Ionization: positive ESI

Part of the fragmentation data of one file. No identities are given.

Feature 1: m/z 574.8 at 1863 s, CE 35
227.1 | 3% / 275.2 | 3% / 325.3 | 5% / 397.3 | 10% / 425.5 | 9% / 434.4 | 100% / 453.4 | 5% / 461.0 | 6% / 469.8 | 8% / 557.5 | 3% / 560.5 | 4% / 562.1 | 4% / 565.0 | 7% / 565.9 | 5%.

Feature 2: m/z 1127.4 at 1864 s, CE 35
670.5 | 2% / 705.4 | 3% / 907.7 | 3% / 1045.4 | 3% / 1049.2 | 3% / 1053.9 | 3% / 1054.9 | 3% / 1055.8 | 3% / 1058.0 | 6% / 1058.6 | 3% / 1060.7 | 3% / 1061.4 | 3% / 1109.1 | 100% / 1112.0 | 4%.

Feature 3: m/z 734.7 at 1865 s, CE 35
258.1 | 55% / 275.3 | 18% / 369.3 | 19% / 387.3 | 100% / 388.3 | 18% / 482.3 | 26% / 500.2 | 52% / 581.4 | 33% / 599.4 | 55% / 600.5 | 17% / 671.1 | 34% / 714.7 | 54% / 716.7 | 19% / 722.5 | 39%.

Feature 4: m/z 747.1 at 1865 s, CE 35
258.1 | 5% / 275.3 | 13% / 387.3 | 9% / 618.1 | 4% / 657.6 | 6% / 666.5 | 24% / 667.2 | 13% / 687.4 | 4% / 704.5 | 12% / 705.6 | 7% / 729.2 | 18% / 731.2 | 13% / 735.1 | 100% / 736.6 | 3%.

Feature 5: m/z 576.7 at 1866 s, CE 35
226.9 | 4% / 244.2 | 4% / 397.3 | 10% / 398.3 | 7% / 426.5 | 9% / 434.7 | 45% / 435.4 | 100% / 454.5 | 4% / 470.0 | 4% / 470.8 | 25% / 471.5 | 6% / 558.2 | 5% / 567.1 | 20% / 568.1 | 5%.

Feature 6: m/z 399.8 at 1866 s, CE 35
156.0 | 35% / 214.9 | 50% / 272.8 | 27% / 326.0 | 26% / 327.3 | 27% / 337.2 | 100% / 339.1 | 40% / 355.3 | 46% / 381.3 | 58% / 382.4 | 53% / 384.2 | 48% / 390.2 | 32% / 393.5 | 31% / 399.6 | 37%.

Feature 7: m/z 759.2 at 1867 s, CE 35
258.1 | 12% / 275.2 | 12% / 387.2 | 9% / 461.4 | 9% / 671.2 | 22% / 672.1 | 16% / 715.2 | 16% / 740.4 | 34% / 741.1 | 58% / 743.4 | 43% / 746.7 | 30% / 747.3 | 100% / 749.3 | 31% / 750.0 | 13%.

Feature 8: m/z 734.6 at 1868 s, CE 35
258.1 | 77% / 275.2 | 28% / 369.3 | 17% / 387.3 | 100% / 388.4 | 19% / 482.3 | 21% / 500.3 | 47% / 581.4 | 34% / 599.5 | 58% / 627.6 | 17% / 671.1 | 38% / 714.6 | 59% / 716.8 | 24% / 722.4 | 33%.

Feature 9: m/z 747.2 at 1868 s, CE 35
258.2 | 5% / 275.2 | 10% / 387.2 | 8% / 500.3 | 4% / 574.4 | 5% / 657.6 | 5% / 666.7 | 34% / 704.3 | 7% / 705.6 | 6% / 729.0 | 16% / 729.7 | 5% / 731.1 | 13% / 735.1 | 100% / 736.6 | 5%.

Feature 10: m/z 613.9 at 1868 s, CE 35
356.2 | 9% / 486.2 | 18% / 540.2 | 10% / 545.0 | 8% / 552.2 | 8% / 569.5 | 9% / 570.2 | 9% / 595.3 | 15% / 595.9 | 13% / 596.6 | 12% / 598.4 | 9% / 601.3 | 10% / 604.0 | 7% / 604.7 | 100%.

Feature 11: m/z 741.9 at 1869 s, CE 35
258.2 | 48% / 275.2 | 53% / 387.3 | 79% / 454.5 | 50% / 482.2 | 26% / 489.5 | 24% / 500.3 | 35% / 599.4 | 39% / 724.2 | 88% / 725.5 | 26% / 726.3 | 31% / 729.4 | 75% / 730.1 | 100% / 732.4 | 30%.

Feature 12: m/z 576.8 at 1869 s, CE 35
226.9 | 6% / 397.3 | 6% / 398.3 | 8% / 426.1 | 15% / 434.8 | 55% / 435.5 | 100% / 470.4 | 10% / 471.1 | 36% / 558.3 | 10% / 559.3 | 14% / 561.7 | 5% / 564.4 | 15% / 567.4 | 34% / 568.1 | 7%.

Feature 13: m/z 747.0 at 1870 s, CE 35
258.2 | 5% / 275.2 | 10% / 387.3 | 10% / 599.6 | 5% / 657.6 | 5% / 666.4 | 27% / 667.1 | 15% / 704.4 | 8% / 705.5 | 6% / 728.9 | 17% / 729.6 | 6% / 731.1 | 16% / 735.1 | 100% / 737.0 | 5%.

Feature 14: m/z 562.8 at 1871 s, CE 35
413.2 | 6% / 472.1 | 6% / 490.9 | 6% / 498.3 | 10% / 503.8 | 5% / 504.9 | 8% / 519.7 | 6% / 520.7 | 6% / 521.5 | 6% / 544.3 | 14% / 545.2 | 32% / 550.3 | 19% / 553.3 | 85% / 554.1 | 100%.

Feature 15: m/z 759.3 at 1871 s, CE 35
258.2 | 12% / 275.3 | 15% / 387.3 | 12% / 628.1 | 13% / 671.2 | 13% / 714.7 | 14% / 740.8 | 55% / 741.5 | 50% / 743.0 | 32% / 743.7 | 40% / 746.9 | 81% / 747.5 | 100% / 749.3 | 53% / 750.3 | 18%.

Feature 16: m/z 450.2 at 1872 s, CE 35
316.2 | 29% / 322.1 | 59% / 323.0 | 52% / 377.8 | 20% / 385.6 | 33% / 389.2 | 30% / 392.9 | 31% / 393.9 | 42% / 406.1 | 35% / 407.1 | 53% / 432.3 | 52% / 435.0 | 21% / 438.8 | 23% / 441.0 | 100%.

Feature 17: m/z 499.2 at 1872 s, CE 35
349.0 | 13% / 371.1 | 24% / 427.0 | 12% / 441.0 | 13% / 442.0 | 12% / 456.3 | 11% / 480.9 | 18% / 482.3 | 13% / 484.4 | 11% / 487.4 | 12% / 489.5 | 34% / 490.3 | 100% / 491.1 | 14% / 499.0 | 16%.

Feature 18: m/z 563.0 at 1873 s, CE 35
489.1 | 3% / 498.2 | 3% / 499.2 | 3% / 501.3 | 3% / 502.0 | 4% / 504.6 | 4% / 505.5 | 3% / 519.4 | 3% / 521.5 | 6% / 544.4 | 7% / 545.2 | 12% / 550.6 | 4% / 553.7 | 100% / 554.5 | 23%.

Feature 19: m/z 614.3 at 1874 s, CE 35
414.2 | 15% / 486.3 | 35% / 487.0 | 14% / 487.9 | 16% / 540.0 | 12% / 550.0 | 12% / 571.4 | 11% / 595.7 | 23% / 596.4 | 21% / 597.3 | 20% / 601.7 | 14% / 602.8 | 20% / 604.7 | 100% / 605.7 | 37%.

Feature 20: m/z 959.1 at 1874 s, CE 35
826.6 | 8% / 836.9 | 16% / 846.5 | 8% / 866.5 | 100% / 872.5 | 10% / 875.0 | 8% / 877.4 | 7% / 886.7 | 12% / 889.9 | 12% / 895.2 | 9% / 939.3 | 8% / 940.6 | 51% / 941.7 | 18% / 946.7 | 18%.

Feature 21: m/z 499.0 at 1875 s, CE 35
370.6 | 16% / 371.9 | 11% / 407.3 | 14% / 425.1 | 13% / 435.4 | 18% / 442.0 | 10% / 454.7 | 15% / 455.7 | 11% / 479.9 | 11% / 481.1 | 22% / 484.0 | 14% / 489.7 | 100% / 490.7 | 34% / 498.8 | 31%.

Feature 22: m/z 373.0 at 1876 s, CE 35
242.9 | 76% / 245.0 | 22% / 245.9 | 27% / 247.0 | 100% / 260.7 | 30% / 308.8 | 17% / 316.9 | 28% / 328.9 | 23% / 344.9 | 26% / 354.4 | 25% / 355.2 | 74% / 357.3 | 17% / 364.0 | 19% / 372.7 | 49%.

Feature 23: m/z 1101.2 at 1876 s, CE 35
387.2 | 13% / 500.3 | 12% / 599.5 | 15% / 705.6 | 52% / 706.5 | 13% / 842.3 | 9% / 889.5 | 9% / 907.6 | 100% / 908.6 | 23% / 962.9 | 9% / 972.3 | 19% / 1022.6 | 11% / 1082.8 | 81% / 1083.8 | 9%.

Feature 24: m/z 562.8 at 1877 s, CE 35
435.2 | 3% / 449.0 | 4% / 473.2 | 3% / 498.6 | 6% / 504.8 | 5% / 505.8 | 2% / 521.5 | 7% / 544.3 | 10% / 545.2 | 20% / 547.3 | 3% / 550.2 | 4% / 553.7 | 100% / 554.6 | 11% / 557.1 | 3%.

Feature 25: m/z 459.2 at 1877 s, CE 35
332.0 | 33% / 337.2 | 70% / 385.1 | 44% / 395.0 | 42% / 401.8 | 61% / 415.1 | 49% / 416.0 | 31% / 417.1 | 34% / 441.0 | 100% / 442.0 | 29% / 444.6 | 46% / 446.9 | 46% / 449.6 | 79% / 450.4 | 98%.

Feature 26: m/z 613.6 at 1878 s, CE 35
358.1 | 5% / 485.1 | 9% / 486.1 | 5% / 538.9 | 6% / 540.1 | 8% / 541.0 | 6% / 550.8 | 6% / 568.5 | 6% / 569.8 | 6% / 594.6 | 6% / 595.4 | 12% / 596.3 | 9% / 604.2 | 100% / 605.1 | 11%.

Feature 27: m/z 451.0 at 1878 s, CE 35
323.1 | 100% / 345.2 | 39% / 376.8 | 39% / 389.1 | 41% / 391.1 | 65% / 393.4 | 38% / 407.0 | 51% / 410.6 | 41% / 432.6 | 62% / 433.4 | 41% / 439.2 | 37% / 441.6 | 86% / 442.3 | 42% / 451.0 | 56%.

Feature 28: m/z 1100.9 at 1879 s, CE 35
387.3 | 11% / 500.4 | 12% / 581.4 | 8% / 599.4 | 13% / 705.6 | 59% / 706.5 | 9% / 889.5 | 9% / 907.5 | 100% / 908.7 | 25% / 963.0 | 10% / 963.6 | 7% / 972.2 | 21% / 1022.6 | 11% / 1082.9 | 87%.

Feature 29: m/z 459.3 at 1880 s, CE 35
318.4 | 18% / 384.3 | 24% / 385.1 | 29% / 395.0 | 15% / 399.7 | 54% / 402.1 | 100% / 403.0 | 13% / 441.0 | 18% / 442.4 | 11% / 444.4 | 18% / 447.2 | 16% / 448.9 | 17% / 449.7 | 13% / 450.5 | 61%.

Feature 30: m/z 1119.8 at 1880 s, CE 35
705.6 | 6% / 907.6 | 7% / 973.5 | 7% / 974.2 | 4% / 982.7 | 18% / 1028.6 | 4% / 1037.8 | 12% / 1046.5 | 18% / 1047.2 | 9% / 1055.6 | 6% / 1056.2 | 5% / 1074.8 | 3% / 1101.8 | 100% / 1104.8 | 4%.

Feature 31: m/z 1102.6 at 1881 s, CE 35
600.5 | 12% / 705.6 | 34% / 706.6 | 27% / 707.6 | 28% / 907.8 | 40% / 908.7 | 48% / 909.5 | 57% / 910.6 | 20% / 964.8 | 15% / 973.5 | 30% / 1023.7 | 13% / 1084.1 | 100% / 1084.8 | 38% / 1087.1 | 10%.

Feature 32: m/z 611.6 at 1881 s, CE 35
355.0 | 60% / 356.2 | 81% / 471.4 | 28% / 484.0 | 20% / 484.8 | 20% / 532.6 | 17% / 537.2 | 19% / 538.2 | 22% / 554.9 | 15% / 570.1 | 18% / 593.5 | 49% / 599.8 | 25% / 602.6 | 100% / 603.6 | 15%.

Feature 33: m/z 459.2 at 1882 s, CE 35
318.3 | 15% / 336.1 | 6% / 337.2 | 7% / 384.3 | 15% / 385.1 | 10% / 399.6 | 17% / 402.1 | 100% / 414.9 | 7% / 416.0 | 6% / 441.1 | 15% / 442.1 | 7% / 444.4 | 11% / 449.7 | 24% / 450.5 | 17%.

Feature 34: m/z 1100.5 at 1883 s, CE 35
387.2 | 16% / 489.5 | 7% / 581.5 | 8% / 599.4 | 14% / 705.5 | 56% / 755.4 | 7% / 842.5 | 7% / 889.6 | 6% / 907.6 | 100% / 908.5 | 12% / 963.0 | 13% / 972.2 | 20% / 1022.6 | 15% / 1082.8 | 94%.

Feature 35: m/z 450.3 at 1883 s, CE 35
321.9 | 56% / 323.0 | 100% / 360.0 | 24% / 378.0 | 19% / 391.1 | 19% / 405.9 | 57% / 407.1 | 27% / 421.9 | 15% / 432.0 | 42% / 433.2 | 40% / 438.6 | 15% / 440.8 | 38% / 441.6 | 55% / 450.0 | 28%.

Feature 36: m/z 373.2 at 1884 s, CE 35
229.0 | 9% / 242.9 | 40% / 244.2 | 9% / 244.9 | 9% / 246.0 | 14% / 246.9 | 100% / 260.4 | 12% / 315.0 | 9% / 316.9 | 9% / 329.2 | 12% / 330.1 | 10% / 345.1 | 19% / 355.1 | 36% / 363.2 | 9%.

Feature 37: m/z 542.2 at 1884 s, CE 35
204.0 | 22% / 329.2 | 48% / 363.9 | 27% / 450.4 | 38% / 468.1 | 39% / 476.8 | 100% / 477.6 | 45% / 524.6 | 41% / 525.6 | 32% / 526.7 | 24% / 530.1 | 50% / 532.5 | 33% / 533.3 | 37% / 534.2 | 28%.

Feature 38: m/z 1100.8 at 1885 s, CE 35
387.3 | 13% / 500.3 | 11% / 581.4 | 8% / 599.4 | 12% / 705.5 | 56% / 706.6 | 8% / 842.5 | 8% / 889.6 | 9% / 907.7 | 100% / 908.6 | 13% / 963.3 | 11% / 972.3 | 21% / 1022.6 | 10% / 1082.9 | 77%.

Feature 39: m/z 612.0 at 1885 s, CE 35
355.0 | 68% / 356.1 | 74% / 357.1 | 27% / 471.5 | 66% / 485.0 | 22% / 543.2 | 22% / 593.7 | 70% / 594.4 | 37% / 595.3 | 23% / 599.8 | 44% / 600.7 | 21% / 602.6 | 78% / 603.4 | 100% / 604.1 | 48%.

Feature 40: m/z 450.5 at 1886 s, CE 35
322.2 | 83% / 323.1 | 100% / 359.7 | 26% / 376.0 | 29% / 393.2 | 29% / 405.0 | 25% / 405.7 | 31% / 407.0 | 26% / 432.2 | 57% / 433.0 | 35% / 435.1 | 25% / 438.8 | 36% / 441.1 | 63% / 450.1 | 25%.

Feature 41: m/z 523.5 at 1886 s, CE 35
238.1 | 4% / 270.0 | 5% / 380.0 | 11% / 390.0 | 4% / 395.3 | 4% / 405.6 | 6% / 414.5 | 100% / 463.1 | 4% / 480.1 | 4% / 504.7 | 4% / 505.6 | 45% / 514.2 | 12% / 515.1 | 13% / 515.9 | 4%.

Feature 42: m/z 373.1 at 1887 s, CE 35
243.0 | 49% / 244.9 | 15% / 246.1 | 18% / 247.0 | 100% / 260.4 | 15% / 299.0 | 15% / 317.0 | 14% / 330.1 | 18% / 331.1 | 14% / 344.7 | 18% / 354.6 | 22% / 355.3 | 31% / 356.2 | 18% / 372.8 | 46%.

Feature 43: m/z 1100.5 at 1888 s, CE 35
387.2 | 12% / 482.2 | 11% / 489.5 | 10% / 500.4 | 9% / 581.3 | 12% / 686.5 | 9% / 705.5 | 47% / 842.4 | 9% / 907.6 | 100% / 908.6 | 10% / 972.1 | 11% / 972.7 | 10% / 1022.6 | 13% / 1082.8 | 83%.

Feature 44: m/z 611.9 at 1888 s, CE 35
355.1 | 28% / 356.0 | 46% / 357.0 | 17% / 484.9 | 21% / 498.7 | 18% / 537.9 | 26% / 549.0 | 17% / 568.0 | 16% / 569.0 | 31% / 594.0 | 71% / 599.2 | 20% / 600.1 | 20% / 602.9 | 100% / 603.6 | 20%.

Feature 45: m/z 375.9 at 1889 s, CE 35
248.9 | 56% / 307.1 | 98% / 310.9 | 59% / 316.0 | 45% / 319.2 | 54% / 319.9 | 47% / 331.0 | 53% / 331.9 | 74% / 357.7 | 100% / 358.6 | 77% / 360.5 | 43% / 366.2 | 42% / 369.0 | 46% / 375.9 | 82%.

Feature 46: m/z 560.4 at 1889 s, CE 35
275.3 | 24% / 353.2 | 55% / 353.9 | 15% / 390.4 | 19% / 445.5 | 19% / 454.2 | 39% / 489.4 | 42% / 541.2 | 29% / 542.2 | 21% / 547.0 | 34% / 547.7 | 16% / 548.5 | 52% / 550.6 | 24% / 551.5 | 100%.

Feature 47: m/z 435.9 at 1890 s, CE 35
301.1 | 27% / 307.1 | 41% / 308.1 | 38% / 363.0 | 27% / 364.0 | 25% / 376.0 | 30% / 378.8 | 26% / 392.1 | 33% / 417.1 | 22% / 418.1 | 43% / 421.5 | 20% / 424.1 | 21% / 426.6 | 100% / 427.7 | 59%.

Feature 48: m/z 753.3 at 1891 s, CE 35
258.2 | 18% / 387.3 | 29% / 500.4 | 13% / 557.4 | 19% / 599.5 | 20% / 732.2 | 16% / 734.4 | 67% / 735.4 | 17% / 736.2 | 35% / 738.0 | 19% / 739.8 | 17% / 740.4 | 100% / 741.2 | 56% / 742.9 | 21%.

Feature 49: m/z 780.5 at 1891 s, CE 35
694.2 | 10% / 714.0 | 13% / 715.7 | 14% / 719.4 | 12% / 721.2 | 10% / 722.6 | 17% / 761.0 | 16% / 762.2 | 21% / 762.9 | 38% / 764.0 | 60% / 764.9 | 16% / 767.9 | 100% / 768.8 | 34% / 769.9 | 37%.

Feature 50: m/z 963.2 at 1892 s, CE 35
411.2 | 14% / 489.4 | 9% / 636.4 | 10% / 705.6 | 81% / 706.5 | 10% / 714.6 | 15% / 758.0 | 24% / 792.6 | 13% / 801.4 | 40% / 802.3 | 14% / 851.0 | 13% / 889.5 | 23% / 897.4 | 11% / 945.1 | 100%.

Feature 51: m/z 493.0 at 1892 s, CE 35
359.1 | 15% / 365.1 | 18% / 420.2 | 12% / 429.1 | 14% / 430.2 | 13% / 435.7 | 100% / 448.6 | 18% / 473.9 | 16% / 474.8 | 28% / 475.4 | 31% / 483.7 | 60% / 484.4 | 29% / 485.1 | 23% / 493.0 | 13%.

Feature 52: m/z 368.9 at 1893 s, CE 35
241.9 | 54% / 242.9 | 100% / 260.9 | 35% / 299.0 | 36% / 311.0 | 82% / 312.0 | 85% / 313.0 | 35% / 325.0 | 35% / 327.3 | 34% / 350.4 | 41% / 351.1 | 56% / 351.8 | 40% / 359.0 | 45% / 368.9 | 74%.

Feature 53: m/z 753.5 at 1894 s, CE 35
258.2 | 18% / 387.2 | 35% / 444.2 | 13% / 500.4 | 15% / 557.4 | 20% / 581.3 | 11% / 599.5 | 22% / 734.6 | 30% / 735.5 | 19% / 736.6 | 19% / 737.5 | 13% / 740.6 | 100% / 741.5 | 27% / 743.3 | 22%.

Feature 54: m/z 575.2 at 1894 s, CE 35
227.1 | 4% / 275.2 | 3% / 325.2 | 4% / 397.2 | 9% / 425.4 | 9% / 434.5 | 100% / 453.4 | 4% / 461.1 | 4% / 470.0 | 13% / 513.5 | 3% / 562.7 | 4% / 565.3 | 4% / 566.0 | 7% / 566.6 | 3%.

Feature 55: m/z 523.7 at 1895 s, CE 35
262.2 | 3% / 270.2 | 3% / 376.3 | 3% / 379.7 | 6% / 380.3 | 5% / 390.3 | 3% / 406.0 | 5% / 414.6 | 100% / 505.3 | 24% / 505.9 | 22% / 507.1 | 3% / 514.2 | 9% / 514.8 | 10% / 515.7 | 8%.

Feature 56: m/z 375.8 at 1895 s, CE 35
248.1 | 52% / 248.9 | 62% / 301.0 | 37% / 304.0 | 44% / 307.0 | 73% / 311.0 | 100% / 315.9 | 40% / 320.0 | 35% / 331.0 | 59% / 331.9 | 67% / 357.1 | 47% / 358.1 | 67% / 363.7 | 50% / 367.0 | 39%.

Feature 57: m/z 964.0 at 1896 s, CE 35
411.2 | 20% / 489.5 | 12% / 567.3 | 12% / 705.5 | 100% / 706.5 | 32% / 714.6 | 14% / 757.8 | 15% / 758.5 | 13% / 801.7 | 75% / 851.7 | 15% / 889.6 | 32% / 945.1 | 66% / 945.7 | 69% / 954.1 | 15%.

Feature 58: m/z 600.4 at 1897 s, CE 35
472.7 | 52% / 474.0 | 22% / 528.0 | 24% / 536.1 | 23% / 543.8 | 25% / 557.0 | 36% / 559.0 | 30% / 582.0 | 57% / 582.8 | 29% / 585.2 | 26% / 587.9 | 24% / 588.6 | 32% / 591.2 | 100% / 592.0 | 40%.

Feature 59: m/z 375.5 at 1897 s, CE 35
247.0 | 44% / 248.0 | 60% / 249.1 | 56% / 306.9 | 81% / 310.9 | 100% / 315.8 | 53% / 318.0 | 44% / 319.1 | 54% / 331.0 | 43% / 332.0 | 61% / 357.0 | 62% / 358.1 | 90% / 366.2 | 68% / 369.3 | 47%.

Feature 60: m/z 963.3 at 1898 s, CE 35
411.2 | 11% / 489.5 | 10% / 549.3 | 10% / 687.4 | 11% / 705.5 | 90% / 706.5 | 15% / 714.6 | 17% / 758.1 | 22% / 792.5 | 11% / 801.5 | 48% / 802.1 | 13% / 851.1 | 17% / 889.7 | 19% / 945.2 | 100%.
